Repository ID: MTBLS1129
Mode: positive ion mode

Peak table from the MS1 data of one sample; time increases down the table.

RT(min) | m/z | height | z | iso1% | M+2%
6.90 | 315.650 | 2.9e3 | - | - | -
6.91 | 524.607 | 1.4e4 | - | - | -
6.91 | 184.072 | 7.4e3 | - | - | -
6.91 | 290.669 | 5.5e3 | 2 | 28 | -
6.91 | 490.332 | 4.7e3 | - | - | -
6.91 | 476.368 | 3.7e3 | - | - | -
6.91 | 290.665 | 4.8e3 | - | - | -
6.91 | 506.359 | 4.7e3 | - | - | -
6.91 | 294.187 | 2.9e3 | - | - | -
6.92 | 603.531 | 5.1e3 | - | - | -
6.92 | 272.933 | 3.6e3 | - | - | -
6.93 | 231.910 | 2.9e3 | - | - | -
6.94 | 115.963 | 7.8e3 | - | - | -
6.94 | 471.245 | 3.9e3 | - | - | -
6.94 | 82.015 | 3.6e3 | - | - | -
6.94 | 273.917 | 2.8e3 | - | - | -
6.94 | 312.363 | 1.7e4 | 1 | 23 | -
6.94 | 225.911 | 9.6e3 | - | - | -
6.94 | 466.390 | 8.6e3 | 1 | 26 | -
6.94 | 413.267 | 5.1e3 | - | - | -
6.94 | 282.903 | 3.3e3 | - | - | -
6.94 | 433.254 | 3.1e3 | - | - | -
6.94 | 197.916 | 2.9e3 | - | - | -
6.94 | 126.990 | 2.8e3 | - | - | -
6.95 | 229.139 | 5.0e3 | - | - | -
6.95 | 311.293 | 3.5e3 | - | - | -
6.95 | 487.213 | 3.3e3 | 1 | 27 | -
6.95 | 266.935 | 3.1e3 | - | - | -
6.95 | 277.216 | 3.0e3 | - | - | -
6.95 | 577.520 | 3.8e3 | - | - | -
6.95 | 732.549 | 3.3e3 | 1 | 42 | -
6.95 | 628.539 | 2.8e3 | - | - | -
6.96 | 125.084 | 6.9e3 | - | - | -
6.96 | 239.966 | 5.0e3 | - | - | -
6.96 | 184.002 | 7.3e3 | - | - | -
6.96 | 354.282 | 3.4e3 | - | - | -
6.96 | 201.975 | 3.0e3 | - | - | -
6.97 | 309.203 | 1.1e4 | 1 | 17 | -
6.97 | 478.328 | 1.0e4 | 1 | 25 | -
6.97 | 627.534 | 6.7e3 | - | - | -
6.97 | 450.289 | 4.5e3 | 1 | 21 | -
6.97 | 422.342 | 4.0e3 | 1 | 30 | -
6.97 | 282.635 | 2.8e3 | - | - | -
6.98 | 399.772 | 3.9e3 | - | - | -
6.98 | 297.240 | 3.7e3 | - | - | -
6.98 | 688.521 | 4.3e3 | 1 | 39 | -
6.98 | 471.329 | 3.4e3 | - | - | -
6.98 | 218.151 | 3.1e3 | - | - | -
6.99 | 321.240 | 4.1e3 | - | - | -
6.99 | 508.339 | 4.1e3 | - | - | -
7.00 | 644.494 | 6.4e3 | 1 | 31 | -
7.00 | 526.444 | 3.6e3 | 1 | 36 | -
7.00 | 441.188 | 1.1e4 | 1 | 19 | -
7.00 | 425.426 | 5.9e3 | - | - | -
7.01 | 198.939 | 1.3e4 | - | - | -
7.01 | 338.345 | 1.1e4 | - | - | -
7.01 | 101.950 | 1.1e4 | - | - | -
7.01 | 231.907 | 7.1e3 | - | - | -
7.02 | 808.579 | 1.7e4 | 1 | 42 | -
7.02 | 448.292 | 1.1e4 | - | - | -
7.02 | 810.598 | 6.9e3 | 1 | 38 | -
7.02 | 756.549 | 4.8e3 | - | - | -
7.02 | 867.540 | 4.7e3 | - | - | -
7.02 | 752.516 | 3.3e3 | - | - | -
7.02 | 329.158 | 3.3e3 | - | - | -
7.02 | 566.275 | 2.0e4 | 1 | 40 | -
7.02 | 572.369 | 1.7e4 | 1 | 23 | -
7.02 | 550.385 | 1.3e4 | 1 | 30 | -
7.02 | 725.553 | 9.7e3 | 1 | 41 | -
7.02 | 448.287 | 8.5e3 | - | - | -
7.02 | 588.257 | 7.6e3 | - | - | -
7.02 | 399.217 | 7.5e3 | - | - | -
7.02 | 583.267 | 7.4e3 | 1 | 22 | -
7.02 | 302.615 | 7.3e3 | - | - | -
7.02 | 600.471 | 6.5e3 | - | - | -
7.02 | 271.984 | 5.7e3 | - | - | -
7.02 | 753.582 | 5.7e3 | - | - | -
7.02 | 403.229 | 5.2e3 | - | - | -
7.02 | 620.195 | 4.7e3 | 1 | 32 | -
7.02 | 495.239 | 4.5e3 | - | - | -
7.02 | 579.270 | 3.6e3 | - | - | -
7.02 | 577.247 | 3.1e3 | - | - | -
7.02 | 542.256 | 3.0e3 | - | - | -
7.03 | 518.255 | 1.8e4 | - | - | -
7.03 | 273.163 | 1.5e4 | - | - | -
7.03 | 421.270 | 1.4e4 | 1 | 22 | -
7.03 | 500.244 | 1.2e4 | - | - | -
7.03 | 520.772 | 1.0e4 | 1 | 20 | -
7.03 | 512.280 | 8.1e3 | 2 | 69 | -
7.03 | 760.926 | 8.1e3 | 2 | 72 | -
7.03 | 529.255 | 7.3e3 | - | - | -
7.03 | 940.530 | 4.8e3 | - | - | -
7.03 | 459.217 | 4.6e3 | - | - | -
7.03 | 788.610 | 4.2e3 | - | - | -
7.03 | 605.242 | 4.1e3 | - | - | -
7.03 | 958.544 | 3.9e3 | 1 | 45 | -
7.03 | 262.637 | 3.7e3 | - | - | -
7.03 | 519.250 | 3.3e3 | - | - | -
7.03 | 536.242 | 3.0e3 | - | - | -
7.03 | 504.536 | 2.3e4 | - | - | -
7.03 | 464.536 | 1.6e4 | - | - | -
7.03 | 483.945 | 1.5e4 | - | - | -
7.03 | 261.650 | 1.3e4 | - | - | -
7.03 | 985.610 | 1.1e4 | 1 | 58 | 27
7.03 | 493.811 | 9.0e3 | 2 | 89 | -
7.03 | 443.252 | 5.6e3 | - | - | -
7.03 | 704.577 | 3.0e3 | - | - | -
7.04 | 290.138 | 9.2e3 | - | - | -
7.04 | 530.255 | 4.7e3 | - | - | -
7.04 | 781.949 | 6.8e3 | 2 | 76 | -
7.04 | 556.444 | 6.2e3 | 1 | 33 | -
7.04 | 503.286 | 3.6e3 | 2 | 43 | -
7.05 | 531.309 | 1.2e4 | 2 | 60 | -
7.05 | 541.295 | 1.1e4 | 2 | 54 | -
7.05 | 523.831 | 5.9e3 | - | - | -
7.05 | 274.171 | 4.7e3 | - | - | -
7.05 | 787.001 | 2.9e3 | 1 | 69 | -
7.05 | 528.908 | 9.7e3 | - | - | -
7.05 | 533.305 | 7.4e3 | 2 | 48 | -
7.05 | 794.993 | 6.8e3 | 2 | 89 | -
7.05 | 500.800 | 6.8e3 | - | - | -
7.05 | 491.794 | 5.9e3 | 2 | 51 | -
7.05 | 177.958 | 5.7e3 | - | - | -
7.05 | 295.185 | 3.5e3 | - | - | -
7.05 | 240.099 | 3.3e3 | - | - | -
7.05 | 532.810 | 2.9e3 | - | - | -
7.06 | 805.026 | 1.9e4 | 2 | 84 | -
7.06 | 552.332 | 1.8e4 | 2 | 44 | -
7.06 | 294.188 | 1.6e4 | 2 | 43 | -
7.06 | 184.073 | 1.5e4 | - | - | -
7.06 | 530.376 | 1.5e4 | - | - | -
7.06 | 291.170 | 1.1e4 | - | - | -
7.06 | 273.674 | 1.1e4 | - | - | -
7.06 | 553.329 | 7.5e3 | 2 | 60 | -
7.06 | 839.521 | 7.1e3 | 2 | 87 | -
7.06 | 370.365 | 6.2e3 | 1 | 26 | -
7.06 | 797.035 | 4.8e3 | 2 | 99 | -
7.06 | 806.545 | 3.1e3 | - | - | -
7.06 | 159.946 | 3.0e3 | - | - | -
7.06 | 535.357 | 1.7e4 | 2 | 99 | -
7.06 | 554.334 | 1.3e4 | 2 | 62 | -
7.06 | 808.029 | 1.2e4 | 2 | 98 | -
7.06 | 303.192 | 9.7e3 | 2 | 49 | -
7.06 | 291.650 | 7.1e3 | - | - | -
7.06 | 283.661 | 7.0e3 | - | - | -
7.06 | 375.213 | 6.9e3 | 3 | 61 | -
7.06 | 272.659 | 4.9e3 | - | - | -
7.06 | 388.203 | 4.4e3 | 2 | 52 | -
7.06 | 332.132 | 4.2e3 | - | - | -
7.06 | 847.511 | 4.0e3 | 2 | 96 | -
7.06 | 510.765 | 4.0e3 | 2 | 52 | -
7.06 | 314.028 | 3.9e3 | - | - | -
7.06 | 571.303 | 3.8e3 | 2 | 64 | -
7.06 | 831.030 | 3.8e3 | 2 | 107 | -
7.06 | 593.809 | 3.8e3 | - | - | -
7.06 | 563.823 | 3.0e3 | - | - | -
7.06 | 369.891 | 2.9e3 | 3 | 68 | -
7.07 | 323.638 | 1.9e4 | 2 | 28 | -
7.07 | 646.278 | 1.9e4 | 1 | 49 | 22
7.07 | 592.346 | 1.2e4 | 1 | 38 | -
7.07 | 311.164 | 9.9e3 | 2 | 37 | -
7.07 | 512.415 | 8.9e3 | 1 | 25 | -
7.07 | 546.899 | 7.6e3 | - | - | -
7.07 | 585.829 | 5.0e3 | 2 | 50 | -
7.07 | 312.162 | 5.0e3 | 2 | 29 | -
7.07 | 580.290 | 3.4e3 | - | - | -
7.07 | 333.623 | 3.3e3 | - | - | -
7.07 | 331.623 | 3.1e3 | - | - | -
7.07 | 625.312 | 1.8e4 | - | - | -
7.07 | 626.302 | 1.0e4 | 1 | 20 | 25
7.07 | 614.336 | 9.6e3 | 1 | 30 | -
7.07 | 315.649 | 8.2e3 | 2 | 43 | -
7.07 | 332.628 | 8.0e3 | 2 | 33 | -
7.07 | 630.304 | 6.1e3 | - | - | -
7.07 | 517.371 | 3.0e3 | - | - | -
7.08 | 735.416 | 6.6e3 | 1 | 42 | -
7.08 | 604.304 | 3.8e3 | - | - | -
7.08 | 354.288 | 3.5e3 | - | - | -
7.08 | 324.638 | 3.3e3 | - | - | -
7.08 | 693.290 | 3.2e3 | - | - | -
7.09 | 355.282 | 2.3e4 | 1 | 23 | -
7.09 | 468.393 | 9.6e3 | 1 | 22 | -
7.09 | 473.347 | 6.8e3 | - | - | -
7.09 | 376.319 | 5.1e3 | 1 | 28 | -
7.09 | 386.396 | 3.9e3 | - | - | -
7.09 | 810.592 | 3.1e3 | - | - | -
7.09 | 386.401 | 4.3e3 | - | - | -
7.10 | 424.358 | 4.6e3 | - | - | -
7.10 | 429.319 | 9.8e3 | 1 | 24 | -
7.10 | 407.336 | 4.4e3 | - | - | -
7.10 | 424.363 | 4.1e3 | - | - | -
7.11 | 475.285 | 4.8e3 | - | - | -
7.11 | 570.471 | 1.5e4 | 1 | 32 | -
7.11 | 363.310 | 5.3e3 | - | - | -
7.12 | 214.918 | 1.1e4 | - | - | -
7.12 | 143.995 | 6.7e3 | - | - | -
7.12 | 724.528 | 3.6e3 | - | - | -
7.12 | 752.518 | 3.1e3 | - | - | -
7.13 | 341.266 | 1.1e4 | 1 | 19 | -
7.13 | 273.646 | 7.3e3 | - | - | -
